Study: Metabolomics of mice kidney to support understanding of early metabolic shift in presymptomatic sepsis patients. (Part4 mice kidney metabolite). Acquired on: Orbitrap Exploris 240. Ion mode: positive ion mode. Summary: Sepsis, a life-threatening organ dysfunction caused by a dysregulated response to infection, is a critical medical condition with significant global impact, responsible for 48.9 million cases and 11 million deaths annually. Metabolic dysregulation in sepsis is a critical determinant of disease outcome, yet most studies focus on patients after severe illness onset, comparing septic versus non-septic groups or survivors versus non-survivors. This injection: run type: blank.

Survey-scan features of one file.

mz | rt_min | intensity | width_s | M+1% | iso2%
181.987 | 13.99 | 5.5e4 | 13 | - | -
210.110 | 13.99 | 5.4e4 | 7 | - | -
237.148 | 13.99 | 5.2e4 | 4 | - | -
587.869 | 13.99 | 5.2e4 | 5 | - | -
213.160 | 14.01 | 7.1e4 | 26 | - | -
684.203 | 14.01 | 6.9e4 | 13 | - | -
197.117 | 14.01 | 6.8e4 | 14 | - | -
422.311 | 14.01 | 6.0e4 | 12 | - | -
135.102 | 14.01 | 5.9e4 | 18 | - | -
245.051 | 14.01 | 5.2e4 | 8 | - | -
268.227 | 14.01 | 5.1e4 | 6 | - | -
200.165 | 14.01 | 4.6e4 | 7 | - | -
502.839 | 14.02 | 6.4e4 | 4 | - | -
230.890 | 14.02 | 6.0e4 | 19 | - | -
253.946 | 14.02 | 5.6e4 | 5 | - | -
193.159 | 14.02 | 5.5e4 | 7 | - | -
439.379 | 14.02 | 5.4e4 | 5 | - | -
452.395 | 14.03 | 3.1e5 | 7 | - | -
294.866 | 14.03 | 7.0e4 | 5 | - | -
359.352 | 14.03 | 6.9e4 | 12 | - | -
369.384 | 14.03 | 6.7e4 | 22 | - | -
97.101 | 14.03 | 5.8e4 | 7 | - | -
556.442 | 14.03 | 5.3e4 | 11 | - | -
477.803 | 14.03 | 5.1e4 | 7 | - | -
595.372 | 14.04 | 7.7e4 | 11 | - | -
168.102 | 14.04 | 6.1e4 | 19 | - | -
225.111 | 14.04 | 6.0e4 | 7 | - | -
303.289 | 14.05 | 2.4e5 | 8 | - | -
309.241 | 14.05 | 6.8e4 | 10 | - | -
408.368 | 14.06 | 2.1e5 | 8 | - | -
453.398 | 14.06 | 9.1e4 | 5 | - | -
320.316 | 14.06 | 8.0e4 | 5 | - | -
391.342 | 14.07 | 9.3e4 | 6 | - | -
87.085 | 14.07 | 9.1e4 | 16 | - | -
568.442 | 14.07 | 9.1e4 | 9 | - | -
631.393 | 14.07 | 9.1e4 | 15 | - | -
121.954 | 14.07 | 6.4e4 | 5 | - | -
446.802 | 14.07 | 6.1e4 | 13 | - | -
609.881 | 14.08 | 7.0e4 | 10 | - | -
143.070 | 14.08 | 6.6e4 | 16 | - | -
174.962 | 14.08 | 5.5e4 | 20 | - | -
420.405 | 14.09 | 7.5e4 | 16 | - | -
369.240 | 14.09 | 7.0e4 | 14 | - | -
440.268 | 14.09 | 5.9e4 | 27 | - | -
135.969 | 14.09 | 4.8e4 | 7 | - | -
518.369 | 14.10 | 1.2e5 | 8 | - | -
139.075 | 14.10 | 7.9e4 | 29 | - | -
579.362 | 14.10 | 7.1e4 | 14 | - | -
67.054 | 14.10 | 5.7e4 | 7 | - | -
610.184 | 14.12 | 6.2e4 | 9 | - | -
364.342 | 14.13 | 1.9e5 | 7 | - | -
477.301 | 14.13 | 9.9e4 | 78 | - | -
281.912 | 14.13 | 9.2e4 | 144 | - | -
131.070 | 14.13 | 7.3e4 | 23 | - | -
103.050 | 14.13 | 7.1e4 | 19 | - | -
440.869 | 14.13 | 7.0e4 | 22 | - | -
804.490 | 14.13 | 6.5e4 | 7 | - | -
380.337 | 14.13 | 6.1e4 | 33 | - | -
288.290 | 14.13 | 5.8e4 | 19 | - | -
104.071 | 14.13 | 5.0e4 | 8 | - | -
471.796 | 14.14 | 5.9e5 | 3 | - | -
470.812 | 14.14 | 5.4e5 | 3 | - | -
294.920 | 14.14 | 4.3e5 | 3 | - | -
507.793 | 14.14 | 2.6e5 | 3 | - | -
347.316 | 14.14 | 1.5e5 | 7 | - | -
502.839 | 14.14 | 1.2e5 | 11 | - | -
495.224 | 14.14 | 8.3e4 | 45 | - | -
565.855 | 14.14 | 7.1e4 | 21 | - | -
587.868 | 14.14 | 6.9e4 | 16 | - | -
543.842 | 14.15 | 8.5e4 | 9 | - | -
202.144 | 14.15 | 5.6e4 | 5 | - | -
207.174 | 14.15 | 5.5e4 | 5 | - | -
129.048 | 14.15 | 5.4e4 | 7 | - | -
700.427 | 14.15 | 5.1e4 | 7 | - | -
639.399 | 14.15 | 5.0e4 | 5 | - | -
297.279 | 14.16 | 1.7e5 | 9 | - | -
448.350 | 14.16 | 7.4e4 | 22 | - | -
119.085 | 14.16 | 7.0e4 | 12 | - | -
135.117 | 14.16 | 6.6e4 | 3 | - | -
187.133 | 14.16 | 6.2e4 | 25 | - | -
556.443 | 14.16 | 5.7e4 | 4 | - | -
142.086 | 14.16 | 5.6e4 | 4 | - | -
608.386 | 14.16 | 5.4e4 | 14 | - | -
654.259 | 14.17 | 5.8e5 | 47 | 32 | -
111.080 | 14.17 | 8.3e4 | 70 | - | -
518.813 | 14.17 | 8.2e4 | 11 | - | -
215.126 | 14.17 | 5.2e4 | 9 | - | -
291.195 | 14.18 | 6.5e4 | 33 | - | -
97.101 | 14.18 | 5.9e4 | 5 | - | -
524.416 | 14.19 | 8.9e4 | 7 | - | -
158.118 | 14.19 | 6.4e4 | 7 | - | -
225.185 | 14.19 | 5.9e4 | 6 | - | -
297.242 | 14.19 | 5.6e4 | 7 | - | -
174.962 | 14.19 | 5.4e4 | 5 | - | -
521.829 | 14.20 | 8.3e4 | 16 | - | -
601.374 | 14.20 | 7.6e4 | 7 | - | -
294.866 | 14.20 | 6.0e4 | 7 | - | -
554.410 | 14.21 | 9.2e4 | 35 | - | -
245.051 | 14.21 | 8.1e4 | 7 | - | -
143.107 | 14.21 | 6.6e4 | 6 | - | -
